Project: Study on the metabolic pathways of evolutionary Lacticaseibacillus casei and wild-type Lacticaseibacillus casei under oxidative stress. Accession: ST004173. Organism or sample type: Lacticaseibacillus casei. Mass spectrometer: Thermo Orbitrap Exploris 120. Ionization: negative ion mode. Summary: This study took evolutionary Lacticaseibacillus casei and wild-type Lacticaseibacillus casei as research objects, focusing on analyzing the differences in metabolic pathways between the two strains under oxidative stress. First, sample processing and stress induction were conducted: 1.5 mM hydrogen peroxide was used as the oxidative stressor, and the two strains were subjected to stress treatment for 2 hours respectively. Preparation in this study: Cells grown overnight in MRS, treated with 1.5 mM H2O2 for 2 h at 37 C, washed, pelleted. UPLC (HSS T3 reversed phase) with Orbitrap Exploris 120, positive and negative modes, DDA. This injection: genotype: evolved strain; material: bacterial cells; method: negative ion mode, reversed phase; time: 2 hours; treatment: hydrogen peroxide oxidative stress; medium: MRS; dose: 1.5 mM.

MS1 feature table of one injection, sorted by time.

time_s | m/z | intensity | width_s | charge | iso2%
43 | 427.1947 | 4.6e5 | 2 | - | -
43 | 575.2319 | 7.6e5 | 2 | - | -
43 | 292.1044 | 6.7e5 | 3 | - | -
43 | 330.0612 | 5.0e5 | 2 | - | -
43 | 290.0884 | 2.6e6 | 3 | - | -
43 | 160.0616 | 1.8e6 | 3 | - | -
43 | 488.2000 | 6.4e5 | 3 | - | -
43 | 103.0036 | 2.4e6 | 1 | - | -
43 | 116.0353 | 1.3e6 | 6 | - | -
43 | 173.1045 | 1.0e6 | 3 | - | -
43 | 96.9555 | 7.4e5 | 2 | - | -
43 | 128.9596 | 7.1e5 | 3 | - | -
43 | 180.9311 | 7.0e5 | 3 | - | -
43 | 181.9473 | 4.9e5 | 1 | - | -
44 | 96.9720 | 1.2e6 | 2 | - | -
44 | 386.1305 | 9.8e5 | 4 | - | -
44 | 131.0462 | 7.5e5 | 4 | - | -
44 | 206.0493 | 7.2e5 | 2 | - | -
44 | 96.9658 | 5.0e5 | 2 | - | -
44 | 102.0278 | 4.7e5 | 10 | - | -
44 | 388.0542 | 4.5e5 | 2 | - | -
44 | 164.9571 | 3.0e6 | 3 | - | -
44 | 198.9180 | 9.4e5 | 3 | - | -
44 | 302.1009 | 9.3e5 | 4 | - | -
44 | 186.9295 | 7.1e5 | 3 | - | -
44 | 344.1017 | 6.7e5 | 2 | - | -
44 | 412.9667 | 6.2e5 | 2 | - | -
44 | 271.0813 | 5.2e5 | 2 | - | -
44 | 284.0988 | 4.6e5 | 3 | - | -
44 | 112.9856 | 3.6e6 | 4 | - | -
44 | 216.9284 | 3.0e6 | 3 | - | -
44 | 131.0350 | 2.4e6 | 12 | - | -
44 | 396.9936 | 1.6e6 | 2 | - | -
44 | 314.9058 | 1.4e6 | 2 | - | -
44 | 336.8784 | 1.4e6 | 3 | - | -
44 | 96.9553 | 1.3e6 | 1 | - | -
44 | 265.9953 | 1.3e6 | 3 | - | -
44 | 154.9188 | 9.4e5 | 3 | - | -
44 | 352.8528 | 8.8e5 | 2 | - | -
44 | 232.9024 | 8.8e5 | 2 | - | -
